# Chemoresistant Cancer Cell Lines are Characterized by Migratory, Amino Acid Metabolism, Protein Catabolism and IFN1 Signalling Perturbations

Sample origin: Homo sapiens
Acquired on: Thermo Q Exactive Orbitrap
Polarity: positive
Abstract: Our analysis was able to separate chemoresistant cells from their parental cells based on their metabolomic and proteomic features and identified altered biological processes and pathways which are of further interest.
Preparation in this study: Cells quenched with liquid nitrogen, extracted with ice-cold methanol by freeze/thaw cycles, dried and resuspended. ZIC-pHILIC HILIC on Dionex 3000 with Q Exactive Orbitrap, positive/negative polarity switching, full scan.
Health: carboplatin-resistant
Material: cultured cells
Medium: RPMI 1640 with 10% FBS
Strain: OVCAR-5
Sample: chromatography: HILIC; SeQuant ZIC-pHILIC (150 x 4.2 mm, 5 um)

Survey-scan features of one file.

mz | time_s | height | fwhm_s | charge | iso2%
776.5757 | 194 | 3.7e6 | 17 | 1 | -
808.5831 | 195 | 4.9e6 | 17 | 1 | -
786.5995 | 196 | 8.5e7 | 47 | - | -
758.5680 | 196 | 7.7e7 | 30 | 1 | -
376.3419 | 196 | 4.8e7 | 17 | 1 | -
715.6082 | 196 | 2.0e7 | 50 | 1 | -
730.5372 | 196 | 1.4e7 | 21 | 1 | -
704.5210 | 196 | 1.2e7 | 19 | 1 | -
401.3419 | 196 | 7.5e6 | 29 | 1 | -
450.3790 | 196 | 6.0e6 | 20 | 1 | -
782.5675 | 196 | 5.9e6 | 17 | 1 | -
532.3849 | 196 | 4.8e6 | 15 | - | -
760.5828 | 197 | 6.3e7 | 49 | 1 | 13
733.5562 | 197 | 2.6e7 | 33 | - | -
706.5348 | 197 | 5.8e6 | 28 | - | -
615.5745 | 197 | 4.1e6 | 39 | - | -
719.5782 | 198 | 5.5e6 | 50 | - | -
787.6030 | 199 | 4.0e7 | 47 | - | -
772.5824 | 200 | 4.6e6 | 24 | - | -
341.3045 | 200 | 4.1e6 | 27 | 1 | -
280.1624 | 200 | 3.8e6 | 21 | - | -
393.2858 | 201 | 1.6e8 | 31 | 1 | 3
732.5526 | 201 | 5.6e7 | 34 | - | -
714.6050 | 201 | 4.3e7 | 50 | - | -
376.2590 | 201 | 2.9e7 | 31 | - | -
348.3106 | 201 | 2.5e7 | 46 | - | -
331.2841 | 201 | 1.4e7 | 50 | - | -
713.6082 | 201 | 1.0e7 | 50 | - | -
734.5608 | 201 | 8.2e6 | 36 | - | -
747.6136 | 201 | 5.7e6 | 50 | - | -
794.6054 | 201 | 4.3e6 | 25 | - | -
360.3190 | 201 | 4.3e6 | 31 | - | -
788.6081 | 201 | 1.4e7 | 51 | 1 | 11
718.5760 | 201 | 1.3e7 | 41 | - | -
422.3473 | 201 | 5.5e6 | 26 | - | -
688.5774 | 201 | 4.6e6 | 42 | - | -
87.4000 | 201 | 4.6e6 | 44 | - | -
770.6059 | 201 | 3.8e6 | 33 | 1 | -
279.1590 | 202 | 2.0e7 | 23 | - | -
390.3211 | 202 | 9.4e6 | 26 | - | -
408.3682 | 202 | 6.2e6 | 28 | - | -
701.5584 | 202 | 6.2e6 | 24 | - | -
744.5954 | 202 | 6.2e6 | 42 | - | -
686.5734 | 203 | 3.7e7 | 46 | - | -
377.2625 | 203 | 6.7e6 | 30 | - | -
746.6104 | 204 | 1.1e7 | 52 | - | -
286.2376 | 204 | 7.8e6 | 30 | - | -
703.5738 | 206 | 8.6e6 | 46 | 1 | -
772.6211 | 206 | 4.4e6 | 47 | - | -
387.3102 | 207 | 1.7e8 | 15 | 1 | 4
369.2997 | 207 | 1.3e7 | 32 | 1 | -
768.5306 | 207 | 5.2e6 | 18 | - | -
404.3368 | 208 | 1.9e7 | 14 | 1 | -
409.2924 | 208 | 9.2e6 | 15 | 1 | -
685.5767 | 208 | 9.1e6 | 44 | - | -
687.5766 | 209 | 1.6e7 | 46 | - | -
349.3139 | 209 | 5.3e6 | 46 | - | -
313.2730 | 209 | 4.1e6 | 52 | - | -
284.2219 | 209 | 4.0e6 | 31 | - | -
658.5428 | 210 | 3.8e6 | 38 | - | -
290.1419 | 211 | 1.1e7 | 10 | 1 | -
264.2532 | 211 | 3.8e6 | 22 | - | -
367.1320 | 218 | 1.2e7 | 10 | 1 | -
381.2973 | 221 | 9.9e6 | 54 | - | -
353.2661 | 223 | 9.0e6 | 46 | - | -
288.2534 | 223 | 3.9e6 | 41 | - | -
522.3559 | 227 | 6.7e6 | 29 | 1 | -
151.0966 | 227 | 4.9e6 | 10 | - | -
207.1591 | 228 | 9.3e7 | 10 | 1 | 2
224.1856 | 228 | 6.8e7 | 10 | 1 | 2
186.1125 | 228 | 6.1e6 | 11 | - | -
335.1058 | 231 | 8.6e7 | 12 | 1 | 4
352.1323 | 231 | 3.5e7 | 10 | 1 | 4
160.0427 | 231 | 2.8e7 | 11 | 1 | 5
176.0705 | 231 | 1.0e7 | 11 | 1 | -
357.0877 | 233 | 7.3e6 | 12 | - | -
496.3401 | 235 | 6.3e6 | 29 | 1 | -
482.3604 | 235 | 5.9e6 | 25 | - | -
172.0969 | 237 | 1.5e7 | 8 | 1 | -
309.1266 | 245 | 9.2e7 | 18 | 1 | 4
244.1907 | 245 | 3.8e6 | 14 | - | -
585.4886 | 246 | 9.8e6 | 33 | - | -
558.4538 | 249 | 5.2e7 | 28 | 1 | 7
586.4855 | 249 | 3.9e7 | 33 | 1 | 8
557.4571 | 249 | 1.3e7 | 28 | - | -
185.1537 | 249 | 1.0e7 | 18 | 1 | -
167.1431 | 249 | 5.8e6 | 16 | 1 | -
680.5164 | 249 | 5.4e6 | 31 | - | -
203.1642 | 250 | 5.2e6 | 17 | 1 | -
190.0897 | 258 | 2.7e7 | 7 | 1 | 4
259.2201 | 261 | 5.7e6 | 11 | - | -
680.5221 | 267 | 5.1e6 | 24 | - | -
281.0953 | 273 | 1.1e7 | 8 | 1 | 4
244.2012 | 275 | 3.1e7 | 6 | - | -
352.1323 | 275 | 2.3e7 | 5 | 1 | 5
176.0742 | 275 | 1.6e7 | 5 | 1 | 6
180.1020 | 276 | 2.6e7 | 12 | 1 | -
240.1230 | 276 | 6.1e6 | 5 | - | -
325.1215 | 276 | 4.6e6 | 5 | 1 | -
239.1490 | 276 | 4.3e6 | 5 | - | -
256.1757 | 276 | 4.3e6 | 5 | 1 | -
599.4015 | 277 | 2.7e7 | 4 | 1 | -
204.1231 | 277 | 1.4e7 | 4 | 1 | -
195.1229 | 277 | 8.9e6 | 5 | 1 | -
236.1856 | 277 | 8.2e6 | 4 | - | -
300.2040 | 277 | 7.6e6 | 4 | 2 | -
616.4276 | 277 | 5.9e6 | 4 | - | -
252.1442 | 277 | 5.4e6 | 4 | - | -
190.0535 | 277 | 5.2e6 | 5 | - | -
372.2493 | 277 | 4.6e6 | 4 | - | -
425.1375 | 277 | 4.5e6 | 4 | 1 | -
219.1591 | 277 | 4.3e6 | 4 | - | -
217.1071 | 277 | 4.1e6 | 5 | - | -
235.1177 | 277 | 3.8e6 | 3 | - | -
227.1754 | 277 | 1.6e8 | 6 | 1 | 10
194.0813 | 277 | 5.0e7 | 5 | 1 | -
456.1259 | 277 | 1.3e7 | 10 | 1 | 10
162.0585 | 277 | 5.0e6 | 5 | - | -
220.1907 | 288 | 7.4e6 | 31 | 1 | -
171.1129 | 292 | 7.2e6 | 73 | - | -
373.2330 | 296 | 1.1e8 | 25 | 1 | -
194.0812 | 302 | 1.9e7 | 13 | 1 | -
349.2642 | 302 | 7.2e6 | 23 | 2 | -
174.0762 | 302 | 4.9e6 | 14 | 1 | -
212.0951 | 305 | 7.7e7 | 78 | 1 | 5
246.1699 | 305 | 6.4e6 | 19 | 1 | -
114.0915 | 306 | 3.7e7 | 55 | 1 | -
234.0770 | 307 | 7.5e6 | 81 | - | -
146.9853 | 307 | 3.8e6 | 72 | - | -
121.9663 | 313 | 6.1e6 | 87 | - | -
145.0014 | 315 | 3.7e6 | 6 | - | -
145.9792 | 316 | 4.6e6 | 112 | - | -
144.9701 | 316 | 4.1e6 | 94 | - | -
192.8876 | 324 | 8.9e6 | 128 | - | -
160.0758 | 328 | 7.3e6 | 66 | - | -
194.8858 | 338 | 7.6e6 | 128 | - | -
103.9555 | 338 | 2.9e7 | 121 | 1 | 47
144.9822 | 339 | 5.8e8 | 121 | 1 | 45
233.9148 | 339 | 1.4e8 | 123 | 1 | 90
118.0864 | 339 | 6.8e6 | 97 | - | -
237.9111 | 340 | 2.9e7 | 129 | 1 | -
353.1163 | 340 | 8.4e6 | 56 | - | -
144.9939 | 345 | 5.2e6 | 108 | - | -
144.9914 | 351 | 5.5e6 | 81 | - | -
322.8473 | 359 | 6.4e7 | 128 | - | -
326.8436 | 359 | 4.0e7 | 124 | 1 | -
283.8177 | 360 | 5.1e6 | 128 | - | -
281.8196 | 365 | 4.1e6 | 123 | - | -
328.8417 | 366 | 6.4e6 | 120 | 1 | -
325.8488 | 370 | 6.3e6 | 118 | - | -
413.7782 | 387 | 3.7e7 | 100 | 1 | 67
411.7800 | 388 | 2.1e7 | 89 | - | -
323.8507 | 388 | 4.7e6 | 121 | - | -
500.7131 | 393 | 6.8e6 | 70 | - | -
417.7746 | 394 | 7.4e6 | 87 | - | -
506.7078 | 405 | 6.4e6 | 65 | - | -
591.6439 | 405 | 6.4e6 | 44 | - | -
504.7094 | 409 | 1.3e7 | 65 | - | -
593.6421 | 409 | 6.6e6 | 48 | - | -
502.7113 | 411 | 1.6e7 | 67 | 1 | -
595.6400 | 411 | 4.0e6 | 50 | - | -
470.3701 | 420 | 1.1e8 | 12 | 1 | 5
701.4928 | 420 | 8.3e6 | 7 | 1 | -
387.2487 | 420 | 4.8e6 | 16 | 1 | -
453.3435 | 420 | 3.8e8 | 12 | 1 | 4
340.2593 | 420 | 2.3e8 | 17 | 2 | -
475.3257 | 420 | 8.1e6 | 7 | 1 | -
244.2012 | 420 | 6.0e6 | 8 | - | -
227.1753 | 421 | 4.2e8 | 7 | 1 | 3
679.5106 | 421 | 1.9e8 | 10 | 1 | 10
696.5374 | 421 | 4.2e7 | 8 | 1 | 9
453.8452 | 421 | 1.6e7 | 8 | 1 | -
151.0966 | 421 | 6.1e6 | 4 | - | -
209.1650 | 421 | 3.7e6 | 5 | - | -
352.1324 | 422 | 1.0e7 | 5 | 1 | -
281.0955 | 422 | 4.0e6 | 7 | - | -
355.0631 | 423 | 1.3e8 | 4 | 1 | -
134.0812 | 423 | 2.9e7 | 4 | - | -
162.0584 | 423 | 2.1e7 | 5 | - | -
524.2653 | 423 | 1.2e7 | 4 | - | -
652.1529 | 423 | 1.0e7 | 4 | - | -
206.0845 | 423 | 1.0e7 | 4 | - | -
174.0549 | 423 | 1.0e7 | 3 | - | -
181.1085 | 423 | 7.7e6 | 3 | - | -
360.0181 | 423 | 6.6e6 | 5 | - | -
279.0910 | 423 | 6.5e6 | 5 | - | -
393.2603 | 423 | 5.7e6 | 3 | - | -
190.0528 | 423 | 4.4e6 | 5 | - | -
362.0165 | 423 | 4.3e6 | 5 | - | -
372.2490 | 423 | 3.8e6 | 3 | - | -
144.0656 | 423 | 3.7e6 | 4 | - | -
298.0966 | 424 | 5.4e8 | 5 | 1 | 4
123.0554 | 424 | 3.2e8 | 4 | 1 | -
167.0928 | 424 | 2.0e8 | 5 | 1 | -
194.0812 | 424 | 5.4e7 | 5 | 1 | -
174.0761 | 424 | 3.7e7 | 5 | 1 | -
136.0614 | 424 | 2.5e7 | 5 | - | -
128.0707 | 424 | 2.3e7 | 5 | 1 | -
176.0377 | 424 | 1.9e7 | 16 | - | -
192.0690 | 424 | 1.7e7 | 4 | - | -
180.0656 | 424 | 1.7e7 | 4 | - | -
205.0642 | 424 | 1.6e7 | 5 | 1 | -
413.2887 | 424 | 6.3e6 | 4 | - | -
471.1655 | 424 | 5.4e6 | 4 | - | -
114.0551 | 424 | 5.2e6 | 4 | - | -
148.0427 | 425 | 1.2e8 | 9 | 1 | 5
263.0959 | 425 | 1.2e7 | 7 | 1 | -
152.0498 | 426 | 6.3e6 | 9 | - | -
252.1088 | 426 | 3.8e6 | 6 | - | -
246.1698 | 430 | 1.2e8 | 16 | 1 | -
456.1258 | 435 | 1.7e7 | 16 | 1 | 10
325.8489 | 441 | 4.9e6 | 181 | - | -
244.1543 | 444 | 5.4e6 | 16 | 1 | -
234.9189 | 449 | 7.1e6 | 186 | - | -
234.0770 | 452 | 7.1e6 | 70 | - | -
146.0271 | 453 | 9.0e6 | 19 | 1 | 6
112.0870 | 453 | 3.9e6 | 58 | - | -
271.0745 | 457 | 4.2e6 | 20 | - | -
170.0812 | 462 | 2.0e8 | 14 | 1 | 1
152.0707 | 462 | 1.1e7 | 15 | 1 | -
137.0459 | 464 | 4.4e6 | 15 | - | -
615.4031 | 470 | 1.3e7 | 27 | 1 | 13
232.1543 | 472 | 1.2e8 | 20 | 1 | 2
168.0656 | 472 | 1.8e7 | 16 | - | -
150.0550 | 473 | 6.0e6 | 15 | - | -
481.2113 | 475 | 5.6e6 | 18 | 1 | -
373.2331 | 488 | 6.8e6 | 59 | - | -
206.0842 | 488 | 3.8e6 | 22 | - | -
112.0870 | 495 | 4.1e6 | 113 | - | -
220.0820 | 500 | 8.7e6 | 12 | 1 | -
268.1039 | 503 | 4.4e6 | 15 | - | -
191.0485 | 504 | 2.5e7 | 17 | 1 | 5
180.0656 | 504 | 1.5e7 | 15 | 1 | -
242.0998 | 508 | 9.9e6 | 42 | - | -
176.0377 | 508 | 7.5e6 | 35 | - | -
228.2685 | 511 | 1.2e7 | 62 | - | -
220.1179 | 512 | 2.3e8 | 15 | 1 | -
138.0342 | 513 | 5.2e6 | 15 | - | -
88.0216 | 513 | 3.9e6 | 15 | - | -
134.0271 | 514 | 1.2e8 | 15 | 1 | 5
222.1157 | 515 | 8.5e7 | 14 | 1 | 4
574.2251 | 518 | 9.3e6 | 12 | 1 | 13
245.0953 | 519 | 9.1e6 | 15 | 1 | -
597.2057 | 519 | 4.0e6 | 13 | 1 | 20
353.1162 | 520 | 3.1e8 | 15 | 1 | 4
705.2250 | 520 | 2.8e7 | 11 | 1 | 16
309.1265 | 520 | 1.5e7 | 15 | 1 | -
727.2073 | 521 | 9.1e6 | 16 | 1 | 20
160.0423 | 521 | 4.7e6 | 14 | - | -
198.0874 | 521 | 5.0e7 | 15 | 1 | -
258.1083 | 522 | 5.7e6 | 17 | 1 | -
375.0982 | 526 | 1.1e7 | 64 | 1 | -
370.1540 | 530 | 5.6e6 | 22 | - | -
144.9870 | 533 | 6.2e6 | 6 | - | -
290.1233 | 536 | 1.4e7 | 15 | 1 | -
144.9916 | 538 | 4.6e6 | 28 | - | -
218.1387 | 539 | 3.8e7 | 15 | 1 | -
132.0656 | 539 | 1.0e7 | 20 | - | -
146.0812 | 540 | 1.5e7 | 15 | - | -
136.0619 | 540 | 3.7e6 | 12 | - | -
144.9628 | 544 | 3.9e6 | 8 | - | -
194.8858 | 546 | 7.0e6 | 186 | - | -
144.9822 | 547 | 5.1e8 | 198 | 1 | 46
171.0764 | 548 | 6.7e6 | 15 | 1 | -
233.9148 | 549 | 1.3e8 | 187 | - | -
235.9129 | 549 | 1.1e8 | 187 | - | -
237.9111 | 549 | 2.7e7 | 187 | - | -
144.9941 | 549 | 4.2e6 | 185 | - | -
373.2331 | 552 | 3.6e7 | 56 | - | -
374.2365 | 555 | 8.1e6 | 49 | - | -
166.0725 | 557 | 5.4e6 | 14 | - | -
217.0145 | 558 | 1.8e7 | 16 | 1 | 50
305.9472 | 558 | 5.2e6 | 13 | - | -
114.0663 | 559 | 7.4e8 | 12 | 1 | -
115.0636 | 559 | 9.7e6 | 13 | 1 | -
307.9453 | 559 | 4.8e6 | 11 | - | -
396.8777 | 559 | 4.0e6 | 12 | 1 | 56
289.0468 | 560 | 5.6e7 | 12 | 1 | 45
227.1252 | 560 | 3.8e7 | 8 | 1 | -
136.0482 | 560 | 3.7e6 | 11 | - | -
325.1538 | 561 | 6.7e6 | 15 | - | -
114.0578 | 561 | 5.3e6 | 11 | - | -
114.0730 | 561 | 4.7e6 | 14 | - | -
147.9836 | 567 | 1.1e7 | 189 | - | -
105.9537 | 568 | 1.2e7 | 186 | - | -
192.8876 | 570 | 8.0e6 | 187 | - | -
141.0660 | 570 | 7.4e6 | 16 | - | -
145.9793 | 573 | 4.8e6 | 183 | - | -
144.9703 | 574 | 4.1e6 | 63 | - | -
262.1647 | 575 | 4.8e6 | 17 | - | -
269.0349 | 577 | 4.2e6 | 13 | - | -
166.0864 | 578 | 3.4e8 | 15 | 1 | 1
120.0809 | 578 | 8.0e7 | 15 | 1 | -
162.0761 | 578 | 5.2e6 | 17 | - | -
129.1048 | 579 | 8.9e6 | 15 | - | -
214.0908 | 579 | 8.1e6 | 54 | 1 | -
377.1739 | 579 | 6.8e6 | 14 | 1 | -
176.1136 | 581 | 4.7e7 | 15 | - | -
144.0657 | 581 | 6.4e6 | 15 | - | -
190.0711 | 582 | 1.7e7 | 15 | 1 | -
103.9555 | 584 | 2.6e7 | 192 | - | -
234.0770 | 584 | 1.1e7 | 37 | - | -
130.1591 | 586 | 1.2e7 | 47 | 1 | -
171.1129 | 596 | 7.1e6 | 306 | - | -
86.0965 | 600 | 1.0e7 | 7 | - | -
221.0920 | 606 | 4.2e6 | 14 | - | -
219.0975 | 607 | 6.8e6 | 12 | - | -
132.1188 | 610 | 4.8e6 | 15 | - | -
115.0867 | 612 | 1.6e7 | 14 | 1 | -
132.0861 | 612 | 5.8e6 | 17 | - | -
132.1102 | 613 | 6.0e6 | 18 | - | -
132.1215 | 613 | 4.1e6 | 5 | - | -
204.1231 | 615 | 2.4e8 | 16 | 1 | 1
132.1020 | 616 | 1.2e9 | 18 | 1 | -
92.1104 | 616 | 5.5e6 | 18 | - | -
133.0993 | 616 | 4.4e6 | 17 | - | -
139.1191 | 617 | 8.9e7 | 17 | - | -
261.1443 | 617 | 2.4e7 | 27 | 1 | -
132.0829 | 618 | 5.7e6 | 5 | - | -
173.1284 | 618 | 3.9e6 | 18 | - | -
134.1058 | 619 | 4.3e6 | 15 | - | -
132.0883 | 620 | 4.2e6 | 12 | - | -
209.0921 | 622 | 1.3e7 | 16 | 1 | -
130.0500 | 626 | 6.5e8 | 19 | 1 | 1
259.0923 | 626 | 2.1e8 | 15 | - | -
171.0765 | 627 | 1.3e7 | 19 | - | -
281.0743 | 628 | 7.3e6 | 12 | 1 | -
130.0421 | 628 | 3.9e6 | 11 | - | -
260.0960 | 629 | 2.4e7 | 14 | - | -
152.0319 | 629 | 1.1e7 | 15 | 1 | -
797.2435 | 629 | 4.7e6 | 11 | 1 | -
162.0762 | 631 | 4.5e7 | 12 | 1 | -
239.1060 | 635 | 5.1e6 | 16 | - | -
130.0864 | 636 | 8.9e6 | 12 | 1 | -
132.0857 | 642 | 6.5e6 | 5 | - | -
118.0727 | 643 | 4.7e6 | 6 | - | -
132.1154 | 643 | 3.8e6 | 11 | - | -
132.0939 | 644 | 7.7e6 | 15 | - | -
132.1203 | 644 | 6.1e6 | 10 | - | -
118.1017 | 644 | 5.5e6 | 10 | - | -
86.0965 | 645 | 6.2e7 | 16 | 1 | -
343.1895 | 645 | 1.3e7 | 19 | 1 | -
118.0951 | 645 | 7.1e6 | 15 | - | -
118.0864 | 647 | 9.7e8 | 14 | 1 | -
221.0346 | 647 | 7.5e6 | 16 | - | -
133.0994 | 647 | 4.1e6 | 14 | - | -
132.0885 | 647 | 3.9e6 | 10 | - | -
132.0815 | 649 | 4.6e6 | 4 | - | -
118.0690 | 649 | 4.3e6 | 4 | - | -
180.1156 | 653 | 4.0e6 | 15 | - | -
121.0721 | 654 | 3.3e7 | 9 | 1 | -
86.0965 | 658 | 1.0e7 | 6 | - | -
148.0605 | 660 | 1.4e7 | 15 | - | -
189.0735 | 662 | 4.3e6 | 10 | - | -
119.0552 | 663 | 1.2e7 | 12 | - | -
213.9780 | 665 | 4.4e6 | 14 | - | -
228.0979 | 665 | 4.1e6 | 18 | - | -
150.0584 | 666 | 3.9e8 | 13 | 1 | 5
133.0319 | 666 | 5.5e7 | 13 | 1 | -
253.0066 | 666 | 3.7e7 | 16 | 1 | 48
211.9800 | 666 | 1.0e7 | 13 | - | -
411.7799 | 666 | 6.8e6 | 46 | 1 | -
415.7765 | 666 | 6.8e6 | 57 | 1 | 33
156.0722 | 667 | 2.8e7 | 13 | - | -
104.0530 | 667 | 9.3e6 | 13 | - | -
361.1459 | 668 | 8.5e6 | 14 | 1 | 11
204.1343 | 677 | 6.0e6 | 19 | 1 | -
250.0510 | 680 | 4.3e6 | 44 | - | -
205.0973 | 682 | 3.8e7 | 16 | 1 | 1
200.1046 | 682 | 8.4e6 | 17 | - | -
234.0770 | 683 | 3.0e7 | 56 | 1 | 5
218.1281 | 683 | 2.6e7 | 18 | - | -
188.0707 | 683 | 1.3e7 | 17 | - | -
192.1384 | 683 | 1.3e7 | 46 | - | -
224.1281 | 683 | 5.1e6 | 61 | - | -
204.0868 | 686 | 4.4e6 | 15 | - | -
148.0968 | 705 | 2.7e7 | 15 | 1 | -
129.0547 | 707 | 4.4e6 | 34 | - | -
104.0708 | 708 | 1.6e7 | 14 | 1 | -
182.0483 | 710 | 5.4e6 | 18 | - | -
267.0586 | 711 | 5.4e6 | 15 | 1 | -
147.0651 | 713 | 5.7e6 | 33 | 1 | -
212.0875 | 713 | 4.3e6 | 6 | - | -
130.0863 | 717 | 6.0e6 | 24 | - | -
212.0951 | 724 | 2.8e8 | 77 | 1 | 1
118.0864 | 726 | 3.2e8 | 13 | 1 | -
124.1002 | 727 | 4.3e7 | 13 | - | -
214.0908 | 727 | 1.2e7 | 76 | - | -
329.1739 | 728 | 6.9e6 | 11 | 1 | -
133.0608 | 728 | 5.4e6 | 12 | - | -
170.0925 | 730 | 1.5e7 | 20 | - | -
189.1235 | 730 | 9.6e6 | 13 | 1 | -
402.1439 | 731 | 1.5e7 | 13 | - | -
327.1582 | 736 | 2.4e7 | 26 | - | -
116.0816 | 736 | 7.4e6 | 5 | - | -
116.1022 | 741 | 9.8e6 | 6 | - | -
116.0636 | 741 | 1.9e7 | 21 | - | -
116.0573 | 741 | 9.6e6 | 11 | - | -
219.0189 | 742 | 1.3e7 | 21 | - | -
117.0680 | 742 | 1.3e7 | 19 | - | -
